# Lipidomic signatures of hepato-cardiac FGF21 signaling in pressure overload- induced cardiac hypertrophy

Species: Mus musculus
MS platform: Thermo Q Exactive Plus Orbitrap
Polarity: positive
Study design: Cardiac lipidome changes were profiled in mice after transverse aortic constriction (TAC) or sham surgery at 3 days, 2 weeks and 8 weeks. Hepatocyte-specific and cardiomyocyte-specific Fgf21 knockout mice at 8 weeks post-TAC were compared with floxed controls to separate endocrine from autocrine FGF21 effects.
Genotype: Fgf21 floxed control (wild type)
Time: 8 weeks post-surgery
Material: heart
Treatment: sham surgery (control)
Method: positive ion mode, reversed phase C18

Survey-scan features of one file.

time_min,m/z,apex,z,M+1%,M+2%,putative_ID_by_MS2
7.35,267.218,1.4e6,-,-,-,
7.38,256.202,8.0e6,-,-,-,C13H26N3O2+
7.38,217.170,6.6e6,-,-,-,C14H21N2+
7.38,178.134,5.2e6,-,-,-,
7.38,204.158,4.3e6,-,-,-,
7.38,251.175,2.6e6,-,-,-,
7.38,235.192,2.4e6,-,-,-,
7.38,197.129,2.2e6,-,-,-,C10H17N2O2+
7.38,290.234,2.0e6,-,-,-,
7.38,237.196,2.0e6,-,-,-,
7.38,279.207,1.5e6,-,-,-,
7.38,266.186,1.4e6,-,-,-,
7.41,750.545,1.5e7,1,47,12,
7.41,237.160,1.0e7,1,16,-,C13H21N2O2+
7.41,270.217,4.6e6,1,15,-,
7.41,276.207,4.4e6,-,-,-,
7.41,237.179,3.6e6,-,-,-,
7.41,208.181,3.5e6,1,14,-,C12H22N3+
7.41,278.234,3.3e6,-,-,-,
7.41,190.134,2.1e6,-,-,-,
7.41,248.212,1.9e6,-,-,-,
7.41,266.234,1.9e6,-,-,-,
7.41,184.144,1.7e6,-,-,-,C9H18N3O+
7.41,222.196,1.6e6,-,-,-,
7.41,198.160,1.5e6,-,-,-,
7.41,215.139,1.4e6,-,-,-,
7.44,250.191,6.8e6,-,-,-,
7.44,214.180,6.5e6,-,-,-,C12H24NO2+
7.44,206.165,4.0e6,-,-,-,
7.44,247.200,1.9e6,-,-,-,
7.44,223.192,1.7e6,-,-,-,
7.44,283.249,1.7e6,-,-,-,
7.47,222.160,3.0e7,1,13,-,C12H20N3O+
7.47,742.576,1.7e7,1,46,11,
7.47,768.592,8.9e6,-,-,-,PC O-36:4; C44H82NO7P [M+H]+
7.47,265.202,3.9e6,-,-,-,
7.47,235.192,2.4e6,-,-,-,
7.47,220.181,1.7e6,-,-,-,
7.47,201.160,1.6e6,-,-,-,
7.50,203.154,3.0e7,-,-,-,C13H19N2+
7.50,236.176,2.5e7,-,-,-,C13H22N3O+
7.50,194.165,6.8e6,-,-,-,C11H20N3+
7.50,221.165,4.9e6,-,-,-,C13H21N2O+
7.50,264.207,2.7e6,-,-,-,
7.50,199.144,2.4e6,-,-,-,
7.50,185.129,2.1e6,-,-,-,
7.50,253.166,1.7e6,-,-,-,
7.50,212.176,1.7e6,-,-,-,
7.50,273.207,1.6e6,-,-,-,
7.50,237.207,1.5e6,-,-,-,
7.50,291.218,1.4e6,-,-,-,
7.50,229.155,1.4e6,-,-,-,
7.50,233.184,1.3e6,-,-,-,
7.50,253.155,1.3e6,-,-,-,
7.53,766.540,1.2e7,1,44,-,
7.53,154.123,7.0e6,-,-,-,
7.53,306.265,4.4e6,-,-,-,
7.53,277.202,4.1e6,-,-,-,
7.53,248.176,3.3e6,-,-,-,
7.53,261.196,2.9e6,1,16,-,
7.53,252.123,1.6e6,-,-,-,
7.53,166.134,1.3e6,-,-,-,
7.56,794.607,2.7e7,1,47,13,
7.56,772.587,2.2e7,1,46,12,C43H83NO8P+
7.56,804.592,8.5e6,1,52,-,
7.56,776.561,4.9e6,1,58,-,
7.56,202.144,1.7e6,-,-,-,
7.56,800.560,1.6e6,-,-,-,
7.60,769.595,4.6e6,1,23,-,
7.60,856.582,1.8e6,-,-,-,C48H84NO8P [M+Na]+
7.60,798.604,1.5e6,-,-,-,C45H85NO8P+
7.63,724.529,3.5e7,1,45,10,
7.63,810.603,1.9e7,1,46,12,PC 38:4; C46H84NO8P [M+H]+
7.63,820.624,2.0e6,1,62,-,PC O-40:6; C48H86NO7P [M+H]+
7.69,834.597,2.6e9,1,49,11,
7.69,184.073,4.4e7,1,6,-,
7.69,208.774,1.8e6,-,-,-,
7.73,731.608,7.6e7,1,43,10,
7.73,744.591,1.2e7,1,50,11,
7.76,750.545,4.8e7,1,48,11,
7.76,860.616,1.7e7,1,52,16,
7.76,754.539,4.2e6,1,47,-,PE 37:4; C42H76NO8P [M+H]+
7.79,768.555,1.9e6,1,38,-,
7.83,762.544,6.4e6,1,48,11,C44H77NO7P+
7.83,790.774,4.7e6,1,80,22,
7.83,789.768,3.2e6,-,-,-,
7.86,734.571,2.9e8,1,46,11,
7.86,1468.133,3.8e6,1,93,43,
7.86,793.595,1.8e6,-,-,-,
7.86,780.555,1.4e6,-,-,-,
7.89,770.607,3.4e6,1,48,-,
7.89,806.607,2.0e6,1,47,-,C47H85NO7P+
7.93,682.542,2.4e6,1,51,-,
7.96,776.559,1.1e7,1,45,12,
7.96,228.171,6.4e6,-,-,-,
7.96,235.192,2.3e6,-,-,-,
7.96,1494.148,1.5e6,1,80,34,
8.02,782.567,2.4e6,1,44,-,C42H82NNaO8P+
8.05,757.626,2.1e7,1,36,8,SM 38:2;O2; C43H85N2O6P [M+H]+
8.05,700.529,1.8e7,1,42,10,
8.05,822.602,1.6e6,1,47,-,C47H85NO8P+
8.08,760.583,6.5e8,1,45,12,PC 34:1; C42H82NO8P [M+H]+
8.08,730.540,1.6e6,-,-,-,
8.12,752.562,4.5e6,1,45,-,
8.12,820.587,1.3e6,1,47,-,
8.15,762.545,2.1e7,1,53,13,
8.15,783.638,1.3e6,1,41,-,
8.25,726.545,4.7e6,1,48,12,
8.28,792.554,9.3e8,1,47,12,PE 40:6; C45H78NO8P [M+H]+
8.28,651.536,1.0e7,1,52,10,
8.28,907.654,8.8e6,1,57,18,
8.28,819.607,1.6e6,-,-,-,
8.31,810.599,8.5e8,1,51,14,PC 38:4; C46H84NO8P [M+H]+
8.31,907.631,1.3e6,-,-,-,
8.38,818.569,1.8e7,1,51,15,
8.41,836.615,1.8e8,1,50,14,
8.48,750.545,6.7e6,1,46,10,
8.48,862.633,1.3e6,1,49,-,
8.51,848.617,8.7e6,-,-,-,C49H87NO8P+
8.57,605.551,1.3e6,1,50,-,
8.60,235.192,2.3e6,-,-,-,
8.60,733.623,1.8e6,1,51,-,SM 36:0;O2; C41H85N2O6P [M+H]+
8.63,818.607,4.1e7,1,49,14,PC O-40:7; C48H84NO7P [M+H]+
8.63,794.607,2.0e6,1,59,-,C46H85NO7P+
8.66,786.600,4.1e8,1,45,13,PC 36:2; C44H84NO8P [M+H]+
8.66,718.539,6.9e6,1,45,10,
8.66,808.584,2.7e6,1,43,-,
8.66,748.587,1.7e6,1,44,-,PC 33:0; C41H82NO8P [M+H]+
8.73,813.621,5.7e6,1,28,-,
8.79,778.555,1.8e7,1,54,13,
8.79,722.528,4.3e6,1,46,-,
8.79,738.544,2.0e6,1,37,-,
8.79,790.555,1.4e6,-,-,-,
8.82,663.455,7.7e6,1,46,12,
8.85,235.192,2.3e6,-,-,-,
8.88,768.554,3.3e8,1,48,12,
8.88,848.617,7.0e7,1,53,15,C49H87NO8P+
8.88,627.536,5.2e6,1,43,-,
8.92,745.624,3.4e7,1,44,12,SM 37:1;O2; C42H85N2O6P [M+H]+
8.92,883.655,8.6e6,1,50,18,
8.92,771.639,2.5e6,1,44,-,
8.92,764.561,1.5e6,-,-,-,
8.92,790.537,1.3e6,1,50,-,
8.98,718.576,5.7e6,1,39,9,PC O-32:1; C40H80NO7P [M+H]+
9.01,794.571,3.2e7,1,47,13,
9.08,748.586,3.6e6,1,46,-,PC 33:0; C41H82NO8P [M+H]+
9.11,806.571,4.6e6,1,54,13,C46H81NO8P+
9.11,634.542,2.4e6,-,-,-,
9.14,820.623,9.0e6,1,54,15,PC O-40:6; C48H86NO7P [M+H]+
9.23,862.633,9.0e6,1,50,14,PC 42:6; C50H88NO8P [M+H]+
9.26,744.556,5.0e7,1,45,10,C41H79NO8P+
9.26,744.591,2.6e7,1,49,11,
9.26,859.655,2.1e6,1,57,-,
9.30,836.617,5.4e7,1,52,15,
9.30,774.603,9.0e6,1,45,-,
9.33,812.618,3.8e7,1,50,12,PC 38:3; C46H86NO8P [M+H]+
9.33,771.640,4.2e6,1,43,-,SM 39:2;O2; C44H87N2O6P [M+H]+
9.33,770.572,2.0e6,1,51,-,
9.36,776.559,3.4e8,1,50,14,
9.36,752.560,4.7e6,1,46,-,
9.36,794.606,4.6e6,1,52,-,PC O-38:5; C46H84NO7P [M+H]+
9.36,891.660,4.6e6,1,54,18,
9.36,184.074,3.7e6,-,-,-,
9.36,294.316,2.3e6,-,-,-,
9.36,635.541,2.1e6,1,49,-,
9.36,385.274,1.8e6,-,-,-,
9.36,392.293,1.6e6,-,-,-,
9.39,720.592,1.3e7,1,42,10,PC O-32:0; C40H82NO7P [M+H]+
9.39,264.218,2.2e6,-,-,-,
9.39,782.571,1.4e6,-,-,-,
9.42,802.576,7.1e6,1,47,11,C47H81NO7P+
9.42,534.525,3.4e6,-,-,-,Cer 35:1;O2; C35H69NO3 [M+H-H2O]+
9.42,552.536,2.2e6,-,-,-,Cer 35:1;O2; C35H69NO3 [M+H]+
9.45,798.542,1.8e6,1,48,-,
9.48,806.571,2.0e7,1,50,12,
9.58,824.618,7.0e6,1,49,13,C47H87NO8P+
9.58,746.607,5.3e6,1,46,13,
9.68,658.542,2.4e6,1,47,-,
9.68,850.634,1.5e6,1,56,-,
9.70,235.192,2.5e6,-,-,-,
9.80,778.576,9.7e6,1,49,13,
9.86,770.607,1.4e6,-,-,-,
9.93,794.571,3.0e7,1,48,12,
9.93,909.671,1.5e6,1,51,-,
9.93,796.623,1.4e6,1,54,-,
9.93,816.553,1.4e6,-,-,-,
9.96,702.545,4.6e6,1,46,-,
9.98,770.571,4.9e6,1,46,-,C43H81NO8P+
10.02,800.618,5.2e6,1,50,13,C45H87NO8P+
10.11,752.560,3.5e7,1,45,11,
10.11,774.542,1.5e6,-,-,-,
10.11,867.660,1.4e6,1,53,-,
10.14,838.633,9.0e6,1,52,15,
10.21,862.633,7.4e6,1,53,17,PC 42:6; C50H88NO8P [M+H]+
10.21,782.570,5.1e6,1,43,-,
10.24,759.639,9.9e7,1,46,11,SM 38:1;O2; C43H87N2O6P [M+H]+
10.24,778.575,2.1e7,1,49,12,
10.24,184.074,4.4e6,-,-,-,
10.24,785.654,2.7e6,1,51,-,SM 40:2;O2; C45H89N2O6P [M+H]+
10.24,235.192,2.6e6,-,-,-,
10.27,264.218,2.3e6,-,-,-,
10.27,781.620,2.2e6,1,48,-,
10.30,772.622,2.3e6,1,47,-,PC O-36:2; C44H86NO7P [M+H]+
10.43,762.602,2.3e7,1,45,11,PC 34:0; C42H84NO8P [M+H]+
10.61,728.560,1.9e7,1,43,11,
10.61,754.576,2.3e6,1,56,-,
10.64,811.670,1.2e7,1,51,15,SM 42:3;O2; C47H91N2O6P [M+H]+
10.67,788.617,1.4e8,1,48,13,PC 36:1; C44H86NO8P [M+H]+
10.71,785.655,1.7e7,1,49,11,SM 40:2;O2; C45H89N2O6P [M+H]+
10.71,780.592,2.6e6,1,52,-,
10.71,810.600,2.3e6,1,54,-,
10.74,790.576,3.2e6,1,49,-,C46H81NO7P+
10.80,796.586,3.6e6,1,51,-,C45H83NO8P+
10.89,820.586,2.4e6,1,52,-,
11.02,838.633,1.3e6,1,60,-,
11.11,814.633,5.5e6,1,56,15,PC 38:2; C46H88NO8P [M+H]+
11.11,720.555,2.2e6,1,39,-,
11.11,730.576,1.8e6,1,40,-,
11.20,778.576,2.1e6,1,44,-,
11.45,746.571,6.4e6,1,44,10,
11.58,235.192,2.7e6,-,-,-,
11.70,264.218,2.3e6,-,-,-,
11.80,773.654,1.1e7,1,51,12,SM 39:1;O2; C44H89N2O6P [M+H]+
12.04,177.124,1.6e6,-,-,-,
12.29,780.591,1.7e6,1,48,-,
12.32,804.592,1.8e7,1,49,13,C47H83NO7P+
12.32,826.573,1.4e6,1,49,-,
12.36,799.670,2.7e6,1,54,-,SM 41:2;O2; C46H91N2O6P [M+H]+
12.36,235.192,2.5e6,-,-,-,
12.36,802.633,1.4e6,1,64,-,
12.54,235.192,2.6e6,-,-,-,
12.76,186.124,1.8e6,-,-,-,
13.04,730.576,2.3e6,1,47,-,
13.10,780.592,6.3e6,-,-,-,
13.13,813.686,9.2e7,1,52,13,SM 42:2;O2; C47H93N2O6P [M+H]+
13.13,806.608,1.8e6,-,-,-,
13.16,787.670,1.9e8,1,50,12,
13.16,184.074,9.2e6,-,-,-,
13.16,681.651,1.9e6,1,58,-,
13.19,701.620,1.9e6,1,60,-,
13.19,809.652,1.6e6,1,54,-,
13.19,800.725,1.4e6,-,-,-,
13.23,790.633,3.6e6,1,53,-,PC 36:0; C44H88NO8P [M+H]+
13.23,816.720,1.8e6,1,53,-,
13.23,369.429,1.4e6,-,-,-,
13.26,816.649,1.4e7,1,51,13,PC 38:1; C46H90NO8P [M+H]+
13.41,368.425,5.6e6,-,-,-,C25H54N+
13.44,698.256,2.3e6,1,51,-,
13.44,177.124,2.1e6,-,-,-,
13.47,235.192,3.3e6,-,-,-,
13.53,801.686,5.5e7,1,49,13,
13.53,823.668,1.6e6,-,-,-,
13.80,815.701,4.8e7,1,52,13,SM 42:1;O2; C47H95N2O6P [M+H]+
13.84,837.683,1.9e6,-,-,-,
13.90,778.555,4.0e6,1,51,-,
13.96,772.275,4.3e6,1,61,-,
14.11,174.149,1.5e6,-,-,-,
14.11,829.717,1.3e6,-,-,-,
14.17,177.124,2.4e6,-,-,-,
14.17,162.113,1.4e6,-,-,-,
14.26,235.192,3.9e6,-,-,-,
14.47,162.112,1.3e6,-,-,-,
14.59,812.656,2.6e8,1,55,-,
14.59,795.630,2.3e8,1,58,-,
14.59,854.703,8.5e7,-,-,-,
14.59,235.192,5.0e6,1,15,-,
14.59,252.218,4.6e6,-,-,-,
14.59,221.176,4.3e6,-,-,-,C12H21N4+
14.59,264.218,4.1e6,-,-,-,
14.68,647.504,7.2e6,1,46,-,
14.71,162.112,1.4e6,-,-,-,
14.86,599.505,3.1e7,1,42,-,
14.86,1467.008,7.1e6,-,-,-,
14.86,1449.981,5.6e6,-,-,-,
14.89,235.192,4.0e6,-,-,-,
15.04,235.192,3.7e6,-,-,-,
15.04,918.756,3.1e6,1,62,-,
15.04,264.218,3.1e6,-,-,-,
15.07,601.520,2.3e6,-,-,-,
15.13,894.756,2.0e7,1,64,-,
15.16,944.772,2.5e7,-,-,-,TG 58:10; C61H98O6 [M+NH4]+
15.19,968.772,6.3e6,-,-,-,TG 60:12; C63H98O6 [M+NH4]+
15.25,162.112,1.3e6,-,-,-,
15.28,818.725,2.3e6,-,-,-,
15.34,844.740,9.5e6,-,-,-,TG 50:4; C53H94O6 [M+NH4]+
15.40,896.771,9.6e7,1,64,-,TG 54:6; C57H98O6 [M+NH4]+
15.40,994.845,3.0e7,-,-,-,
15.40,870.756,2.8e7,1,63,-,TG 52:5; C55H96O6 [M+NH4]+
15.40,968.829,9.2e6,-,-,-,
15.40,912.803,7.8e6,-,-,-,
15.40,235.192,5.4e6,-,-,-,
15.40,816.720,1.6e6,-,-,-,
15.40,162.112,1.4e6,-,-,-,
15.40,236.187,1.4e6,-,-,-,
15.43,946.787,2.4e7,1,68,-,
15.43,1018.845,8.1e6,1,67,-,
15.43,962.819,7.6e6,1,69,-,
15.43,988.834,6.8e6,1,66,-,
15.43,1044.860,6.5e6,1,70,-,
15.46,972.801,1.5e6,-,-,-,
15.55,922.787,1.0e7,1,66,-,
15.55,948.799,6.6e6,1,70,-,
15.55,1020.859,4.0e6,1,56,-,
15.55,964.834,3.5e6,-,-,-,
15.55,990.847,2.6e6,-,-,-,
15.55,1046.873,2.5e6,-,-,-,
15.61,846.756,2.2e7,1,52,-,TG 50:3; C53H96O6 [M+NH4]+
15.61,572.438,2.7e6,1,32,-,C28H62NO10+
15.61,748.543,2.2e6,-,-,-,
15.61,836.595,1.5e6,-,-,-,
15.64,872.772,1.2e8,1,59,-,
15.64,235.192,5.6e6,-,-,-,
15.64,221.176,5.0e6,-,-,-,C12H21N4+
15.64,186.124,4.5e6,-,-,-,
15.64,200.140,2.7e6,-,-,-,
15.64,236.187,1.4e6,-,-,-,
15.67,898.787,1.5e8,1,64,-,TG 54:5; C57H100O6 [M+NH4]+
15.67,203.154,9.4e7,1,13,-,C13H19N2+
15.67,996.860,4.1e7,1,69,-,
15.67,940.834,4.0e7,-,-,-,
15.67,290.234,5.3e6,-,-,-,
15.67,264.218,4.5e6,-,-,-,
15.67,1022.875,2.7e6,1,82,-,
15.67,243.190,1.6e6,-,-,-,
15.70,922.787,1.2e7,1,55,-,
15.70,966.850,1.5e6,-,-,-,
15.73,974.818,1.7e6,-,-,-,
15.82,950.816,1.6e6,-,-,-,
15.85,162.112,1.4e6,-,-,-,
15.91,874.787,1.3e8,-,-,-,
15.91,900.802,6.8e7,1,65,-,
15.91,848.771,5.5e7,-,-,-,TG 50:2; C53H98O6 [M+NH4]+
15.91,235.192,5.2e6,-,-,-,
15.91,264.218,4.4e6,-,-,-,
15.91,319.261,1.3e6,-,-,-,
15.94,926.818,1.1e7,-,-,-,TG 56:5; C59H104O6 [M+NH4]+
15.94,660.490,2.9e6,-,-,-,
15.94,484.385,2.1e6,-,-,-,
15.94,792.569,1.7e6,-,-,-,
15.94,440.358,1.6e6,-,-,-,
15.94,202.119,1.4e6,-,-,-,
16.20,235.192,4.4e6,-,-,-,
16.44,264.218,3.4e6,-,-,-,
16.70,162.113,1.6e6,-,-,-,
16.73,264.218,3.4e6,-,-,-,
16.94,235.192,4.8e6,-,-,-,
17.33,162.113,1.5e6,-,-,-,
17.36,235.192,4.6e6,-,-,-,
17.48,221.176,4.3e6,-,-,-,C12H21N4+
17.50,264.218,3.3e6,-,-,-,
17.59,162.112,1.5e6,-,-,-,
17.62,198.185,1.4e6,-,-,-,
17.95,184.153,4.0e6,-,-,-,
18.13,221.176,4.2e6,-,-,-,
18.21,239.195,2.0e6,-,-,-,
18.24,296.233,1.4e6,-,-,-,
18.30,168.102,1.3e6,-,-,-,
18.39,162.113,1.7e6,-,-,-,
18.39,216.160,1.5e6,-,-,-,
18.45,261.123,1.3e6,-,-,-,
18.57,244.191,6.2e6,-,-,-,
18.57,294.229,1.7e6,-,-,-,
18.60,206.154,4.1e6,-,-,-,
18.60,257.186,3.6e6,-,-,-,
18.60,163.131,1.4e6,-,-,-,
18.63,557.399,2.0e6,-,-,-,
18.72,272.222,3.1e6,-,-,-,
18.72,296.222,2.8e6,-,-,-,
18.75,543.383,1.5e6,-,-,-,
18.81,347.292,3.7e6,1,20,-,
18.83,224.176,2.7e7,1,13,-,
18.83,176.144,2.2e7,1,13,-,C12H18N+
18.83,258.206,9.2e6,1,17,-,
18.83,174.113,5.3e6,-,-,-,
18.83,528.412,2.3e6,-,-,-,
18.83,236.165,2.1e6,-,-,-,
18.83,277.227,2.0e6,-,-,-,
18.83,297.181,1.8e6,-,-,-,
18.83,267.207,1.7e6,-,-,-,
18.83,311.196,1.6e6,-,-,-,
18.83,293.216,1.6e6,-,-,-,
18.83,215.184,1.6e6,-,-,-,
18.83,162.113,1.5e6,-,-,-,
18.83,281.186,1.4e6,-,-,-,
18.83,271.202,1.4e6,-,-,-,
18.86,306.265,1.5e7,1,19,-,
18.86,184.170,7.2e6,-,-,-,
18.86,221.176,4.6e6,-,-,-,C12H21N4+
18.86,220.170,4.2e6,-,-,-,C14H22NO+
18.86,252.123,3.5e6,-,-,-,
18.86,616.464,2.9e6,1,33,-,C30H66NO11+
18.86,704.516,2.4e6,-,-,-,
18.89,292.249,4.2e7,1,17,-,
18.89,162.128,1.1e7,-,-,-,C11H16N+
18.89,332.281,3.6e6,-,-,-,
18.89,333.276,2.7e6,-,-,-,
18.89,298.249,2.5e6,-,-,-,
18.89,242.211,1.3e6,-,-,-,
18.92,237.160,2.5e7,1,15,-,C13H21N2O2+
18.92,270.218,1.3e7,1,15,-,C14H28N3O2+
